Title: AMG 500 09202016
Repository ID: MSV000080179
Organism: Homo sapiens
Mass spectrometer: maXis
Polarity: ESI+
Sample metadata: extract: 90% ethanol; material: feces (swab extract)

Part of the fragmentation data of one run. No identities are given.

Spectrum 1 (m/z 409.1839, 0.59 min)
226.8999, 0.028
261.2162, 0.034
291.9706, 0.028
346.3990, 0.032
349.1840, 0.076
365.1526, 0.055
368.9368, 0.024
372.4018, 0.025
391.1968, 0.025
407.1873, 0.801
409.1837, 1.000

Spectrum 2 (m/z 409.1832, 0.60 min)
154.1592, 0.016
204.0192, 0.019
339.2249, 0.031
349.1808, 0.103
350.1920, 0.018
366.1912, 0.022
369.7063, 0.019
407.1434, 0.029
407.1883, 0.540
409.1835, 1.000

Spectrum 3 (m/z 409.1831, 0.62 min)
305.1543, 0.024
349.1842, 0.036
407.1890, 0.627
409.1833, 1.000

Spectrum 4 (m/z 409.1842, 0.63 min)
349.1828, 0.057
350.1914, 0.029
357.9191, 0.017
407.1897, 0.536
409.1839, 1.000

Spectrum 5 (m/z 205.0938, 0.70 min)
114.9737, 0.071
118.0621, 0.063
139.0513, 0.064
142.0662, 0.089
144.0782, 0.051
146.0603, 0.104
151.0316, 0.056
153.9526, 0.028
159.0886, 0.054
160.0789, 0.069
161.0600, 0.023
163.0262, 0.112
168.9766, 0.035
181.0361, 0.104
181.9472, 0.051
183.0796, 0.109
188.0724, 0.265
205.0918, 1.000

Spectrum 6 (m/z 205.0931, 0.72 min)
97.0621, 0.046
118.0648, 0.125
119.0000, 0.057
123.0274, 0.029
126.0427, 0.062
143.0029, 0.031
143.0665, 0.090
144.8445, 0.024
145.9326, 0.092
146.0594, 0.178
146.9633, 0.074
149.0585, 0.062
163.0323, 0.055
170.0724, 0.075
181.9548, 0.066
183.0767, 0.184
184.9339, 0.068
188.0738, 0.267
194.9962, 0.096
205.0923, 1.000

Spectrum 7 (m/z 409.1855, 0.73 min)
349.1843, 0.131
407.1890, 1.000
409.1859, 0.634

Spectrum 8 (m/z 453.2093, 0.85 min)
127.1127, 0.025
251.0777, 0.027
320.8985, 0.029
347.8293, 0.025
393.2081, 0.098
394.2189, 0.033
406.1943, 0.024
451.2151, 0.736
453.2091, 1.000

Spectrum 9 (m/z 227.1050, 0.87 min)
86.0354, 0.068
114.9709, 0.047
116.9721, 0.070
118.9705, 0.066
133.0151, 0.038
145.9299, 0.051
159.9769, 0.055
163.0291, 0.102
163.9412, 0.053
163.9609, 0.057
177.9782, 0.060
181.9609, 0.072
182.9155, 0.068
184.9683, 0.098
190.0519, 0.049
204.9621, 0.119
205.0340, 0.045
205.0947, 0.066
207.0583, 0.104
207.9953, 0.051
208.9481, 0.042
227.1048, 1.000

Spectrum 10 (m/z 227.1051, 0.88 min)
95.0520, 0.121
100.9881, 0.118
107.9496, 0.077
111.0805, 0.088
114.9422, 0.123
115.9716, 0.079
136.9501, 0.142
139.0527, 0.167
148.0595, 0.107
152.0631, 0.123
161.0647, 0.225
161.9693, 0.104
163.0286, 0.140
163.9234, 0.077
163.9427, 0.112
163.9675, 0.096
179.9963, 0.112
181.0417, 0.126
181.9534, 0.148
183.0775, 0.101
184.9851, 0.096
194.0227, 0.107
199.9658, 0.090
202.9009, 0.077
203.8880, 0.112
204.0559, 0.082
204.9352, 0.071
227.1038, 1.000

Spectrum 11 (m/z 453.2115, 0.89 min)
393.2137, 0.109
451.2153, 0.858
453.2126, 1.000

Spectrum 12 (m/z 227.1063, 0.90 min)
97.9684, 0.051
118.9429, 0.044
123.9434, 0.044
128.9416, 0.063
131.9731, 0.046
133.9571, 0.063
135.0503, 0.048
136.9537, 0.036
139.0580, 0.081
146.9622, 0.041
151.9625, 0.049
161.0075, 0.038
161.9759, 0.059
163.0270, 0.081
171.9682, 0.038
174.9852, 0.071
179.9769, 0.041
181.0394, 0.057
182.9311, 0.036
183.0813, 0.089
190.0478, 0.060
193.1582, 0.036
203.0113, 0.037
206.0932, 0.042
207.0570, 0.123
221.0758, 0.039
225.0640, 0.102
227.1039, 1.000

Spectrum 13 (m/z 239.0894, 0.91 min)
89.0583, 0.280
95.0474, 0.061
95.0843, 0.183
123.0445, 0.122
132.0895, 0.125
156.9804, 0.100
159.0096, 0.068
166.1197, 0.111
196.9180, 0.100
203.9928, 0.133
210.9321, 0.097
215.9244, 0.082
221.8940, 0.082
226.0162, 0.057
233.0477, 0.154
239.0916, 1.000

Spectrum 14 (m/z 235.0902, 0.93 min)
89.0583, 0.207
100.9665, 0.134
114.9477, 0.081
116.9590, 0.098
119.9731, 0.167
146.0411, 0.232
147.0375, 0.098
155.9744, 0.126
160.0475, 0.293
164.9899, 0.146
170.9873, 0.179
181.0591, 0.134
182.0578, 0.305
183.0627, 0.281
204.9530, 0.110
205.0100, 0.142
205.0886, 0.179
207.0166, 0.106
207.0492, 0.130
210.9642, 0.110
211.9327, 0.118
212.0658, 0.159
212.9624, 0.122
213.9587, 0.089
223.0233, 0.244
223.0463, 0.118
225.0677, 0.240
235.0919, 1.000

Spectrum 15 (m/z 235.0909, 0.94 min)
89.0585, 0.253
118.0000, 0.155
133.0368, 0.159
133.0803, 0.137
134.9723, 0.266
137.0081, 0.133
146.0392, 0.335
147.0364, 0.262
147.1061, 0.137
152.0616, 0.223
158.9751, 0.180
160.0464, 0.185
161.0648, 0.210
163.0290, 0.137
165.9937, 0.137
179.0014, 0.515
182.0591, 0.262
183.9091, 0.137
194.9640, 0.137
209.9400, 0.180
210.9362, 0.150
217.1088, 0.498
219.8775, 0.146
221.0259, 0.137
222.0116, 0.137
224.0309, 0.137
231.9011, 0.137
235.0940, 1.000

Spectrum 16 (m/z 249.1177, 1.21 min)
86.1065, 0.132
115.0559, 0.082
129.9698, 0.052
139.0528, 0.090
155.9725, 0.060
161.0111, 0.082
163.0268, 0.142
183.0769, 0.104
205.0971, 0.102
206.9873, 0.055
207.0597, 0.179
224.9802, 0.057
227.0669, 0.065
233.0714, 0.080
249.1189, 1.000

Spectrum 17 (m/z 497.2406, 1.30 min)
236.9376, 0.035
419.2294, 0.043
437.2338, 0.261
495.2447, 1.000
497.2388, 0.579

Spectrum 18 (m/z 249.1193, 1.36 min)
84.9563, 0.015
97.0280, 0.025
97.1023, 0.028
117.0396, 0.025
140.9627, 0.016
147.0523, 0.024
151.0285, 0.019
152.9813, 0.024
160.0993, 0.012
160.9590, 0.014
161.0675, 0.020
163.0284, 0.080
181.0377, 0.016
181.1179, 0.016
203.8857, 0.019
203.9437, 0.021
205.0920, 0.018
207.0565, 0.116
207.9641, 0.014
208.0435, 0.014
219.0525, 0.018
224.9289, 0.026
226.9557, 0.027
227.1076, 0.075
233.0676, 0.044
237.9118, 0.023
242.8900, 0.016
249.1183, 1.000

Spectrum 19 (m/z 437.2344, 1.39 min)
95.0889, 0.029
125.0709, 0.024
136.0911, 0.025
166.1685, 0.034
171.9789, 0.032
174.0278, 0.018
177.1147, 0.032
179.0105, 0.027
200.9845, 0.028
207.8317, 0.045
224.9782, 0.020
235.1355, 0.024
240.0756, 0.026
278.9348, 0.046
310.1609, 0.024
319.8273, 0.028
331.2182, 0.020
353.8692, 0.025
354.8522, 0.024
360.2522, 0.021
370.1971, 0.033
371.1984, 0.039
381.1949, 0.024
386.7302, 0.031
390.8901, 0.024
397.1927, 0.024
435.2196, 0.129
437.2359, 1.000

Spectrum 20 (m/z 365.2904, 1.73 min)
85.0647, 0.053
107.0830, 0.074
129.0693, 0.063
156.1395, 0.777
157.1369, 0.077
166.9791, 0.077
178.1194, 0.039
182.0467, 0.084
183.1497, 1.000
184.1525, 0.155
185.0121, 0.077
186.1181, 0.084
196.0052, 0.077
205.1285, 0.063
253.1239, 0.037
253.1959, 0.067
296.9439, 0.035
297.1116, 0.074
298.9431, 0.058
309.3775, 0.132
322.0357, 0.086
337.1763, 0.088
338.0787, 0.063
341.0222, 0.037
341.8867, 0.095
349.1744, 0.100
350.0069, 0.109
363.2264, 0.072

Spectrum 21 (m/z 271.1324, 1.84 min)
102.0546, 0.137
108.0600, 0.088
115.0556, 0.088
121.0999, 0.144
142.9997, 0.203
160.0611, 0.182
163.0052, 0.116
163.0297, 0.116
183.0083, 0.063
183.0776, 0.133
187.0357, 0.119
188.0206, 0.189
196.1030, 0.130
204.0877, 0.151
205.0386, 0.070
206.0439, 0.126
206.9239, 0.112
207.0504, 0.137
223.8964, 0.077
225.0356, 0.119
229.2208, 0.102
233.0735, 0.074
242.0244, 0.112
250.0149, 0.361
259.0397, 0.105
265.9185, 0.140
266.9789, 0.081
271.1297, 1.000

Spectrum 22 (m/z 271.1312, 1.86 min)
97.0986, 0.283
119.0027, 0.761
121.0623, 0.217
137.9650, 0.217
145.0201, 0.304
163.0273, 1.000
164.9980, 0.304
171.0835, 0.326
175.0754, 0.457
176.9861, 0.381
177.1521, 0.250
181.0407, 0.315
206.0223, 0.283
207.0517, 0.337
209.0600, 0.337
223.8925, 0.141
224.9811, 0.293
225.0437, 0.217
231.9590, 0.261
233.0735, 0.141
234.0686, 0.272
251.0814, 0.891
266.9144, 0.250

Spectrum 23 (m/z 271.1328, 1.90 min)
84.9602, 0.045
91.0559, 0.058
100.9884, 0.081
111.9703, 0.047
118.9989, 0.063
136.9372, 0.131
137.0120, 0.043
145.0207, 0.072
148.0569, 0.068
161.0632, 0.124
163.0210, 0.061
164.9996, 0.047
169.0295, 0.079
175.0348, 0.058
198.9988, 0.061
205.0952, 0.056
207.0568, 0.155
211.0308, 0.043
224.0022, 0.068
225.0721, 0.106
230.0138, 0.063
233.0800, 0.054
245.9335, 0.052
248.9011, 0.056
250.0201, 0.068
251.0805, 0.130
265.0334, 0.059
271.1327, 1.000

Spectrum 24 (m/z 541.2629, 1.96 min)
481.2631, 0.147
539.2676, 1.000
541.2613, 0.504

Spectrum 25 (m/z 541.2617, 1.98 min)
481.2560, 0.120
482.2587, 0.044
539.2661, 1.000
541.2629, 0.386

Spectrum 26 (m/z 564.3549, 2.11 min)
87.0454, 0.102
89.0611, 0.302
119.0442, 0.082
130.0677, 0.127
133.0852, 0.680
173.1069, 0.118
175.0939, 0.138
177.1147, 0.912
221.1404, 0.331
222.1257, 0.088
283.1650, 0.109
309.1902, 0.177
309.8934, 0.104
353.2235, 0.079
365.0446, 0.082
384.0205, 0.102
404.2746, 0.111
434.0608, 0.093
442.7842, 0.091
459.2793, 0.222
467.2504, 0.102
503.3211, 0.249
547.3310, 1.000
548.3437, 0.215
549.3346, 0.086
561.1661, 0.086
561.2479, 0.125
564.3580, 0.444

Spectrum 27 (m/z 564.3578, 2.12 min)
87.0429, 0.214
89.0584, 0.934
90.0626, 0.253
133.0868, 1.000
135.0909, 0.079
163.0392, 0.095
177.1104, 0.612
179.0055, 0.129
205.9692, 0.100
211.0014, 0.090
219.1249, 0.092
221.1562, 0.164
239.0736, 0.084
283.1698, 0.121
291.9123, 0.087
309.1884, 0.087
311.0130, 0.113
338.0876, 0.100
342.9090, 0.087
353.2190, 0.087
397.2375, 0.098
441.2849, 0.116
459.2916, 0.098
547.3323, 0.966
548.3343, 0.232
561.2635, 0.243
562.2436, 0.137
564.3538, 0.575

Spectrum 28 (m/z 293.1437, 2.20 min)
89.0598, 0.134
102.0816, 0.059
115.9616, 0.086
126.0424, 0.052
133.9681, 0.058
137.1284, 0.067
138.1037, 0.084
143.0016, 0.061
148.0515, 0.084
149.1090, 0.065
151.9811, 0.048
154.0936, 0.048
161.0597, 0.091
163.0257, 0.104
192.9855, 0.063
195.0741, 0.056
207.0547, 0.080
208.0630, 0.063
218.0985, 0.065
223.9061, 0.056
225.8383, 0.050
227.1085, 0.074
233.0686, 0.121
251.0775, 0.134
274.1584, 0.063
276.1445, 0.069
277.0688, 0.050
293.1425, 1.000

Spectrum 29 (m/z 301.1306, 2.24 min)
89.0585, 0.299
115.9488, 0.122
134.9756, 0.223
138.0320, 0.151
143.1013, 0.127
146.0424, 0.138
147.0385, 0.551
158.9687, 0.127
160.0435, 0.268
160.9928, 0.171
161.0487, 0.130
176.9857, 0.325
179.0017, 1.000
182.0592, 0.499
183.0638, 0.260
192.0111, 0.195
202.9997, 0.192
204.0743, 0.522
205.0160, 0.610
218.0259, 0.190
221.0115, 0.117
222.0185, 0.117
223.0218, 0.164
226.0860, 0.210
240.1087, 0.148
249.0407, 0.410
277.1032, 0.117
293.0681, 0.382

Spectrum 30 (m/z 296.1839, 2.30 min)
87.0430, 0.221
88.0439, 0.114
89.0591, 1.000
90.0607, 0.186
102.0647, 0.132
120.0508, 0.189
120.0782, 0.271
124.0611, 0.139
124.0814, 0.350
133.0857, 0.539
135.9919, 0.104
146.0912, 0.286
176.0390, 0.132
177.1071, 0.121
178.1239, 0.154
187.0149, 0.125
196.9132, 0.161
197.0224, 0.086
217.0779, 0.175
221.1246, 0.164
223.0612, 0.129
225.0625, 0.139
239.0612, 0.100
239.2343, 0.132
253.0985, 0.111
255.0704, 0.200
261.1834, 0.089
294.0957, 0.136

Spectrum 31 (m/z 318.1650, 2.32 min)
80.0544, 0.047
89.0592, 0.115
97.0611, 0.025
102.0663, 0.059
111.0702, 0.023
120.0464, 0.053
122.9950, 0.022
124.0796, 0.030
133.0840, 0.128
177.1104, 0.076
180.8932, 0.025
183.0154, 0.023
186.0945, 0.025
188.1036, 0.028
196.9906, 0.024
221.1467, 0.036
228.9373, 0.025
229.0588, 0.031
237.0692, 0.052
241.1413, 0.027
246.1685, 0.022
259.1126, 0.028
271.1213, 0.027
277.0949, 0.025
279.8578, 0.032
284.1995, 0.031
316.1587, 0.163
318.1648, 1.000

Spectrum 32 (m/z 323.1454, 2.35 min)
89.0594, 0.312
107.0833, 0.160
116.9647, 0.330
125.0290, 0.160
133.0916, 0.257
134.0305, 0.326
138.0367, 0.326
147.0380, 0.674
158.9742, 0.191
159.0475, 0.146
160.0469, 0.708
161.0722, 0.267
162.9769, 0.146
173.9993, 0.149
179.0015, 0.615
181.0572, 0.247
182.0606, 1.000
204.0741, 0.972
205.0188, 0.413
205.0846, 0.184
222.0196, 0.215
227.0840, 0.420
235.0873, 0.146
249.0432, 0.427
258.1089, 0.153
263.0347, 0.194
295.0614, 0.233
296.9145, 0.156

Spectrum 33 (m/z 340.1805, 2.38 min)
87.0443, 0.013
89.0607, 0.044
102.0671, 0.014
111.0741, 0.009
113.0512, 0.007
113.1357, 0.009
117.0392, 0.007
129.0518, 0.007
131.0747, 0.008
133.0880, 0.057
144.0774, 0.023
146.0936, 0.008
161.0648, 0.008
177.1085, 0.012
178.0970, 0.009
181.0388, 0.009
197.0267, 0.007
207.0598, 0.015
225.0600, 0.007
246.1576, 0.009
251.0801, 0.011
255.0526, 0.010
260.0583, 0.008
309.1949, 0.009
317.6599, 0.010
338.1707, 0.045
338.6741, 0.012
340.1805, 1.000

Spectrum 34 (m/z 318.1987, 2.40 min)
80.0542, 0.206
87.0452, 0.068
89.0595, 1.000
102.0673, 0.151
124.0824, 0.119
133.0859, 0.495
134.0872, 0.038
146.0941, 0.077
155.0998, 0.046
168.1098, 0.040
177.1130, 0.281
222.1377, 0.030
283.1803, 0.033

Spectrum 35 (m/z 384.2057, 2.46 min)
80.0546, 0.028
89.0590, 0.183
90.0638, 0.011
102.0683, 0.027
107.0659, 0.006
112.0166, 0.007
124.0787, 0.013
133.0850, 0.157
144.0790, 0.018
146.0934, 0.008
163.0621, 0.007
166.0908, 0.047
177.1135, 0.075
178.1163, 0.007
188.1014, 0.017
199.0936, 0.011
210.1128, 0.007
218.0921, 0.009
221.1376, 0.021
237.1484, 0.007
247.0393, 0.006
284.1759, 0.008
347.1742, 0.008
381.6977, 0.055
382.1991, 0.020
382.2382, 0.008
382.6925, 0.008
384.2052, 1.000

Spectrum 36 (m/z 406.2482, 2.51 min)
80.0542, 0.209
87.0427, 0.151
89.0598, 1.000
90.0651, 0.043
102.0671, 0.149
107.0695, 0.049
109.0561, 0.032
111.0733, 0.056
124.0810, 0.194
131.0720, 0.034
133.0854, 0.789
134.0860, 0.033
144.0772, 0.072
146.1030, 0.033
151.0976, 0.036
155.0980, 0.180
164.1104, 0.041
166.0919, 0.069
175.0957, 0.082
177.1143, 0.298
188.1016, 0.083
221.1407, 0.070
239.1515, 0.056
403.7119, 0.097
404.2037, 0.102

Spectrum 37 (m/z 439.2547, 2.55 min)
80.0563, 0.071
87.0408, 0.043
89.0593, 1.000
90.0618, 0.058
102.0684, 0.052
103.0778, 0.034
109.0465, 0.035
111.0783, 0.031
124.0787, 0.040
133.0867, 0.667
144.0780, 0.427
155.0991, 0.079
166.0908, 0.175
175.0977, 0.051
177.1126, 0.230
188.1040, 0.125
221.1424, 0.133
239.1498, 0.047
265.1646, 0.031
283.1738, 0.059
349.1831, 0.049
437.2433, 0.067

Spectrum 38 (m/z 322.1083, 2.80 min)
127.0532, 0.039
153.0856, 0.042
182.0640, 0.040
191.0365, 0.041
191.0751, 0.051
202.0684, 0.052
205.1003, 0.045
219.0703, 0.090
220.0717, 0.045
225.0758, 0.067
236.0670, 0.079
248.0686, 0.079
249.0759, 0.075
250.0858, 0.128
251.0933, 0.109
263.0631, 0.041
265.0716, 0.065
267.1109, 0.043
278.0836, 0.218
279.0876, 0.188
289.0714, 0.040
292.1021, 0.233
304.0943, 0.049
307.0857, 0.632
308.0874, 0.132
318.0751, 0.172
320.0937, 0.311
322.1098, 1.000

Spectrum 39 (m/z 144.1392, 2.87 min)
88.0744, 0.048
121.9670, 0.128
144.1404, 1.000

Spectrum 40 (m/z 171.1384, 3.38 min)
81.0695, 0.052
127.1082, 0.064
171.1400, 1.000

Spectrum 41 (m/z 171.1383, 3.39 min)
109.0937, 0.045
171.1376, 1.000

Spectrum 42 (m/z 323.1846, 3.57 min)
91.0525, 0.121
95.0524, 0.082
137.0815, 0.186
149.0957, 0.099
164.1581, 0.068
171.1484, 0.104
177.1640, 0.127
179.0156, 0.093
187.1472, 0.056
189.1319, 0.073
193.1634, 0.113
196.9911, 0.051
227.1779, 0.070
236.1561, 0.107
261.2175, 0.054
263.1659, 0.380
268.9764, 0.096
303.2370, 0.037
307.0846, 0.073
321.2267, 0.110
323.1852, 1.000

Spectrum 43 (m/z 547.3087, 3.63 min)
81.0662, 0.022
87.0438, 0.022
89.0583, 0.033
95.0867, 0.023
119.0842, 0.026
133.1020, 0.017
143.0326, 0.026
144.0897, 0.019
155.0698, 0.016
158.1123, 0.017
171.1125, 0.021
171.1432, 0.016
172.1443, 0.023
173.1361, 0.024
187.1492, 0.024
188.0408, 0.016
247.1672, 0.019
247.9151, 0.019
354.1882, 0.021
367.1985, 0.023
466.2917, 0.035
484.2916, 0.032
487.2880, 0.018
504.3299, 0.019
544.3036, 0.023
545.3250, 0.136
545.3713, 0.219
547.3107, 1.000

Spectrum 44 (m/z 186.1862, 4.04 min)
85.1001, 0.156
102.9557, 0.084
117.9833, 0.081
131.0781, 0.138
141.0887, 0.035
159.1197, 0.109
186.1873, 1.000

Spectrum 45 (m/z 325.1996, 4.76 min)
82.0746, 0.079
109.0910, 0.073
116.9697, 0.055
121.0985, 0.024
137.1303, 0.096
151.1120, 0.058
154.0106, 0.109
167.0578, 0.036
170.1235, 0.041
171.0187, 0.045
183.0749, 0.024
194.0836, 0.085
257.1190, 0.058
261.9040, 0.070
266.1489, 0.060
285.2837, 0.119
291.1905, 0.053
295.0787, 0.032
297.2876, 0.066
303.1780, 0.075
304.1966, 0.064
323.1949, 0.056
325.2031, 1.000

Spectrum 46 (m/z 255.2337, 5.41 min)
83.0850, 0.019
85.1040, 0.022
86.0584, 0.016
95.0837, 0.014
143.1043, 0.018
226.2187, 0.016
255.2339, 1.000

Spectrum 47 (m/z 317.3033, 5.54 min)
81.0775, 0.069
83.0957, 0.052
85.1108, 0.057
95.0946, 0.174
97.1124, 0.047
109.1125, 0.091
111.1262, 0.041
151.1667, 0.032
211.2273, 0.076
255.2593, 1.000
256.2635, 0.151

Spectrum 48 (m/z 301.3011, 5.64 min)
81.0461, 0.172
95.0660, 1.000
95.1005, 0.206
105.0874, 0.139
106.0931, 0.172
107.0678, 0.183
108.1117, 0.206
109.0802, 0.150
109.1196, 0.267
113.0475, 0.183
119.1019, 0.367
121.1221, 0.250
123.1388, 0.278
131.1029, 0.139
135.1363, 0.222
147.1005, 0.156
163.1313, 0.178
163.1794, 0.267
185.1633, 0.339
189.1607, 0.222
203.1882, 0.206
203.2086, 0.111
217.2331, 0.194
249.2247, 0.172
257.2690, 0.161
264.2850, 0.150
284.3428, 0.311
301.3025, 0.156

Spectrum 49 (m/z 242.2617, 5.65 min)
97.1095, 0.108
119.0883, 0.030
139.1544, 0.040
166.8914, 0.052
183.9284, 0.049
242.2602, 1.000

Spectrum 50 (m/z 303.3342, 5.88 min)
79.0707, 0.146
81.0503, 1.000
81.0857, 0.421
83.1030, 0.243
91.0732, 0.167
93.0884, 0.182
95.0694, 0.136
95.1061, 0.328
97.1215, 0.263
105.0927, 0.164
107.1087, 0.189
109.1228, 0.164
117.0958, 0.098
119.1100, 0.176
121.0924, 0.181
121.1272, 0.313
123.1072, 0.146
131.1129, 0.142
133.1289, 0.164
135.1067, 0.077
135.1452, 0.152
137.1255, 0.075
137.1607, 0.083
145.1320, 0.143
149.1277, 0.075
173.1723, 0.164
177.2018, 0.082
303.3329, 0.338

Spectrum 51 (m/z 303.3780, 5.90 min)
79.0816, 0.464
81.0612, 1.000
81.0986, 0.539
83.0796, 0.170
83.1148, 0.353
91.0873, 0.335
93.1024, 0.122
95.0827, 0.261
95.1195, 0.458
97.1359, 0.223
105.1072, 0.229
107.1237, 0.166
109.1390, 0.183
119.1279, 0.250
121.1086, 0.220
121.1449, 0.206
123.1237, 0.091
123.1627, 0.148
131.1325, 0.186
133.1485, 0.159
135.1288, 0.083
135.1630, 0.115
137.1485, 0.104
145.1514, 0.216
161.1904, 0.113
173.1985, 0.084
175.2100, 0.114
303.3763, 0.504
